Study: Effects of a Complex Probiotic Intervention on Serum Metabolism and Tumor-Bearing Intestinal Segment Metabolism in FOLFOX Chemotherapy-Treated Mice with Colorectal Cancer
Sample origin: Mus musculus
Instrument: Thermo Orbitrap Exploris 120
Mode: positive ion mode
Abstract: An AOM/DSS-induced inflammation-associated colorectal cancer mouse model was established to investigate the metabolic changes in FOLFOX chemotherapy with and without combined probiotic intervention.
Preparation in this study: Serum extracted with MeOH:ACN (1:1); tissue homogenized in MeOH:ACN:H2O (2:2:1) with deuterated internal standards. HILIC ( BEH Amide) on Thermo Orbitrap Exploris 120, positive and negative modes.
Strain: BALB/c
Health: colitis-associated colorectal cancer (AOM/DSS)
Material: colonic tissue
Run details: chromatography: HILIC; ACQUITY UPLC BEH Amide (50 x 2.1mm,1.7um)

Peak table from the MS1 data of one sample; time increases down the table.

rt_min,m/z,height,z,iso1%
2.84,314.032,1.1e6,-,-
2.84,84.081,1.0e6,-,-
2.84,648.058,9.6e5,-,-
2.84,398.203,9.2e5,-,-
2.84,160.097,5.8e5,-,-
2.84,664.032,5.2e5,-,-
2.84,304.198,4.3e5,-,-
2.84,789.048,4.0e5,-,-
2.84,395.525,3.5e5,-,-
2.84,718.553,3.5e5,1,69
2.84,525.045,3.4e5,-,-
2.84,207.028,3.4e5,-,-
2.84,650.052,3.1e5,-,-
2.84,898.083,3.1e5,-,-
2.84,1023.102,2.7e5,-,-
2.84,541.018,2.5e5,-,-
2.84,914.061,2.4e5,-,-
2.84,710.565,2.4e5,-,-
2.84,101.071,2.3e5,-,-
2.84,791.045,2.0e5,-,-
2.85,398.033,1.7e6,1,8
2.85,413.997,1.6e6,1,11
2.85,523.048,1.6e6,-,-
2.85,83.060,1.4e6,-,-
2.85,276.101,9.9e5,-,-
2.85,314.136,9.5e5,-,-
2.85,288.983,6.3e5,-,-
2.85,273.006,6.2e5,-,-
2.85,148.097,6.1e5,-,-
2.85,147.113,3.9e5,-,-
2.85,868.174,3.6e5,-,-
2.85,129.102,2.5e5,-,-
2.85,361.244,2.4e5,-,-
2.85,244.202,2.4e5,-,-
2.85,316.029,2.4e5,-,-
2.85,585.550,2.3e5,-,-
2.85,586.548,2.2e5,-,-
2.85,146.076,2.0e5,-,-
2.86,493.130,2.7e6,1,16
2.86,243.101,2.1e6,1,11
2.86,618.145,9.5e5,-,-
2.86,200.023,7.0e5,-,-
2.86,743.159,6.8e5,-,-
2.86,143.118,6.6e5,-,-
2.86,325.162,6.3e5,-,-
2.86,102.037,4.9e5,-,-
2.86,119.084,3.4e5,-,-
2.86,202.107,2.6e5,-,-
2.87,204.995,1.6e6,-,-
2.87,265.070,1.1e6,1,15
2.87,246.022,1.1e6,-,-
2.87,330.010,1.1e6,-,-
2.87,200.077,4.7e5,-,-
2.87,390.085,4.0e5,-,-
2.87,377.182,3.8e5,-,-
2.87,241.103,3.1e5,-,-
2.87,686.010,2.4e5,-,-
2.87,640.115,2.3e5,-,-
2.87,234.027,2.2e5,-,-
2.87,670.035,2.2e5,-,-
2.87,795.056,2.2e5,-,-
2.87,811.027,2.1e5,-,-
2.89,233.113,6.6e5,-,-
2.89,310.965,4.3e5,-,-
2.89,420.017,4.2e5,-,-
2.89,352.124,4.1e5,-,-
2.89,420.001,3.6e5,-,-
2.89,274.274,3.1e5,-,-
2.89,294.988,3.0e5,-,-
2.89,287.052,2.7e5,-,-
2.89,222.059,2.4e5,-,-
2.89,435.976,2.4e5,-,-
2.89,295.000,2.1e5,-,-
2.90,278.117,1.1e6,-,-
2.90,264.101,5.3e5,-,-
2.90,185.960,5.0e5,-,-
2.90,229.994,2.5e5,-,-
2.90,245.972,2.4e5,-,-
2.90,166.055,2.1e5,-,-
2.91,165.054,1.8e6,-,-
2.91,274.187,1.4e6,1,12
2.91,162.112,1.4e6,-,-
2.91,169.986,1.1e6,-,-
2.91,310.140,1.0e6,-,-
2.91,329.065,8.9e5,-,-
2.91,164.109,7.1e5,-,-
2.91,136.076,7.1e5,-,-
2.91,147.044,6.7e5,-,-
2.91,316.187,6.1e5,-,-
2.91,232.154,5.2e5,-,-
2.91,454.080,4.4e5,-,-
2.91,483.202,4.0e5,-,-
2.91,371.265,3.2e5,-,-
2.91,223.031,3.2e5,-,-
2.91,307.096,3.0e5,-,-
2.91,425.250,2.6e5,-,-
2.91,332.956,2.4e5,-,-
2.92,299.119,1.6e6,-,-
2.92,83.060,1.1e6,-,-
2.92,315.092,8.9e5,-,-
2.92,101.107,7.8e5,-,-
2.92,106.086,6.6e5,-,-
2.92,264.072,6.2e5,-,-
2.92,419.108,5.8e5,-,-
2.92,433.248,4.9e5,-,-
2.92,286.053,3.2e5,-,-
2.92,226.045,2.6e5,-,-
2.92,280.049,2.5e5,-,-
2.92,124.073,2.2e5,-,-
2.92,316.982,2.0e5,-,-
2.92,104.992,2.0e5,-,-
2.93,276.180,2.1e6,-,-
2.93,141.066,1.2e6,-,-
2.93,161.128,5.1e5,-,-
2.93,145.133,4.8e5,-,-
2.93,184.003,3.8e5,-,-
2.93,309.138,3.6e5,-,-
2.93,174.112,3.3e5,-,-
2.93,168.025,2.9e5,-,-
2.93,180.102,2.8e5,-,-
2.93,180.978,2.1e5,-,-
2.94,318.191,6.5e5,-,-
2.94,188.128,3.9e5,-,-
2.94,287.117,3.2e5,-,-
2.95,198.061,1.7e6,-,-
2.95,246.145,1.1e6,-,-
2.95,313.058,9.6e5,-,-
2.95,158.012,7.6e5,-,-
2.95,249.108,5.6e5,-,-
2.95,220.043,5.3e5,-,-
2.95,134.117,3.4e5,-,-
2.95,284.100,2.8e5,-,-
2.95,200.103,2.7e5,-,-
2.95,143.035,2.5e5,-,-
2.95,120.121,2.2e5,-,-
2.97,85.030,2.2e6,-,-
2.97,214.039,2.0e6,-,-
2.97,145.049,1.7e6,-,-
2.97,274.049,1.3e6,-,-
2.97,239.087,1.2e6,-,-
2.97,237.181,1.1e6,-,-
2.97,144.102,9.3e5,-,-
2.97,171.149,8.7e5,-,-
2.97,255.065,6.1e5,-,-
2.97,117.068,5.3e5,-,-
2.97,206.077,3.4e5,-,-
2.97,225.207,3.1e5,-,-
2.97,347.193,2.4e5,-,-
2.98,323.039,1.4e6,-,-
2.98,329.032,1.0e6,-,-
2.98,85.027,7.9e5,-,-
2.98,201.934,6.2e5,-,-
2.98,75.055,3.8e5,-,-
2.98,331.209,3.1e5,-,-
2.98,256.038,3.0e5,-,-
2.98,290.182,2.7e5,-,-
2.98,184.090,2.3e5,-,-
2.99,160.901,2.7e6,-,-
2.99,174.124,3.1e5,-,-
3.00,278.952,2.9e6,-,-
3.00,294.929,1.6e6,-,-
3.00,370.754,1.3e6,-,-
3.00,183.005,1.0e6,-,-
3.00,193.980,9.1e5,-,-
3.00,414.743,8.3e5,-,-
3.00,280.949,8.0e5,-,-
3.00,196.952,4.8e5,-,-
3.00,350.896,3.7e5,-,-
3.00,120.966,3.4e5,-,-
3.00,193.961,3.4e5,-,-
3.01,376.929,2.2e6,1,21
3.01,218.943,2.2e6,-,-
3.01,387.936,1.4e6,-,-
3.01,438.033,1.2e6,-,-
3.01,392.906,1.1e6,-,-
3.01,156.042,1.1e6,-,-
3.01,289.959,8.6e5,-,-
3.01,485.913,6.5e5,-,-
3.01,193.998,6.3e5,-,-
3.01,342.054,5.6e5,-,-
3.01,221.186,4.5e5,-,-
3.01,279.110,4.0e5,-,-
3.01,220.941,3.3e5,-,-
3.01,142.045,3.0e5,-,-
3.01,375.803,2.5e5,-,-
3.01,394.904,2.5e5,-,-
3.01,293.858,2.3e5,-,-
3.01,312.902,2.0e5,-,-
3.02,512.874,1.2e6,-,-
3.02,474.906,9.1e5,1,28
3.02,610.851,8.1e5,-,-
3.02,166.951,8.0e5,-,-
3.02,94.932,6.6e5,-,-
3.02,416.895,5.7e5,-,-
3.02,490.883,5.7e5,-,-
3.02,650.786,5.3e5,-,-
3.02,583.891,5.1e5,-,-
3.02,454.832,5.0e5,-,-
3.02,112.896,4.5e5,-,-
3.02,385.185,3.1e5,-,-
